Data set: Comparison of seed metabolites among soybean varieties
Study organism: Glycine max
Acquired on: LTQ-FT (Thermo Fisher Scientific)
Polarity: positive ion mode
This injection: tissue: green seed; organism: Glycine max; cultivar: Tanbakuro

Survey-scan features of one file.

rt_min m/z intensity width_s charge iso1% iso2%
33.78 519.789 2.1e3 16 - - -
33.78 519.748 2.1e3 11 - - -
33.78 694.418 2.0e3 11 - - -
33.78 1039.245 2.0e3 14 2 112 -
33.78 1041.642 1.9e3 27 - - -
33.78 1101.643 1.7e3 27 - - -
33.78 266.223 1.7e3 19 - - -
33.78 1039.280 1.6e3 11 - - -
33.78 266.228 1.6e3 22 - - -
33.78 694.354 1.5e3 11 - - -
33.78 1039.213 1.5e3 11 2 133 -
33.78 519.773 1.5e3 11 2 69 -
33.78 520.224 1.3e3 14 - - -
33.78 249.201 1.1e3 24 - - -
33.78 1119.605 1.0e3 29 - - -
33.82 738.490 2.1e3 32 - - -
33.82 1040.947 1.8e3 11 2 133 -
33.82 1102.579 1.4e3 29 - - -
33.87 610.213 1.1e3 21 - - -
33.92 1046.557 3.7e3 22 - - -
33.92 738.585 1.0e3 29 - - -
33.96 1053.564 2.6e3 13 - - -
33.96 810.872 1.9e3 155 - - -
33.96 378.045 1.4e3 68 - - -
33.96 188.016 8.6e2 26 - - -
34.01 738.564 1.4e3 28 - - -
34.05 378.015 2.1e3 18 - - -
34.05 1102.537 8.7e2 28 - - -
34.09 726.508 1.7e3 53 - - -
34.09 810.895 1.3e3 52 - - -
34.09 1101.828 1.3e3 34 - - -
34.09 1102.790 1.1e3 26 - - -
34.09 714.607 1.1e3 36 - - -
34.09 811.376 1.1e3 35 - - -
34.13 469.354 3.7e3 43 - - -
34.13 1009.501 3.1e3 10 - - -
34.13 1124.714 1.3e3 38 - - -
34.13 687.496 1.2e3 31 - - -
34.13 1119.558 1.0e3 40 - - -
34.13 810.827 9.4e2 43 - - -
34.13 1133.792 9.0e2 23 - - -
34.13 380.026 8.5e2 26 - - -
34.13 1118.552 8.4e2 40 - - -
34.13 376.060 7.7e2 23 - - -
34.18 715.591 1.7e3 23 - - -
34.22 695.433 1.8e3 43 - - -
34.22 541.282 1.8e3 35 - - -
34.22 609.229 1.4e3 39 - - -
34.22 711.497 1.4e3 35 - - -
34.26 1132.741 4.5e3 44 - - -
34.26 1124.681 4.3e3 43 1 43 -
34.26 810.371 2.3e3 41 - - -
34.26 378.016 2.2e3 29 - - -
34.26 470.357 1.7e3 28 - - -
34.26 741.471 1.7e3 46 - - -
34.26 608.774 1.6e3 26 - - -
34.26 405.197 1.0e3 23 - - -
34.26 1139.704 1.0e3 29 - - -
34.26 811.464 9.0e2 18 - - -
34.26 695.448 8.9e2 37 - - -
34.26 1123.510 7.7e2 28 - - -
34.30 784.513 1.2e3 39 - - -
34.30 810.327 1.1e3 38 - - -
34.30 715.539 1.1e3 42 - - -
34.30 810.850 9.9e2 57 - - -
34.30 716.540 9.0e2 23 - - -
34.35 376.019 2.6e3 60 - - -
34.35 715.575 1.8e3 98 - - -
34.35 810.440 1.7e3 43 - - -
34.35 1119.829 1.5e3 18 - - -
34.35 1120.690 1.2e3 19 - - -
34.35 695.498 1.0e3 48 - - -
34.35 709.500 9.8e2 40 - - -
34.35 739.436 9.1e2 30 - - -
34.35 696.434 8.0e2 35 - - -
34.39 715.522 2.5e3 53 - - -
34.39 551.352 1.8e3 39 - - -
34.39 738.483 1.8e3 17 - - -
34.39 1121.732 1.4e3 33 - - -
34.39 304.641 1.4e3 89 - - -
34.39 369.245 1.0e3 13 - - -
34.43 515.322 3.4e3 13 - - -
34.43 1134.748 2.0e3 35 - - -
34.43 811.921 1.9e3 44 - - -
34.43 1119.640 1.4e3 23 - - -
34.43 709.446 1.2e3 49 - - -
34.43 609.243 1.0e3 15 - - -
34.43 714.440 8.0e2 13 - - -
34.48 626.279 1.3e3 52 - - -
34.48 1101.641 1.3e3 30 - - -
34.48 739.473 1.2e3 70 - - -
34.48 810.963 1.1e3 40 - - -
34.48 741.480 9.4e2 12 - - -
34.48 382.029 8.6e2 16 - - -
34.52 1118.777 2.7e3 54 - - -
34.52 235.177 2.3e3 26 - - -
34.52 715.486 1.5e3 35 - - -
34.52 611.288 1.3e3 33 - - -
34.52 376.053 1.1e3 52 - - -
34.52 695.483 1.1e3 38 - - -
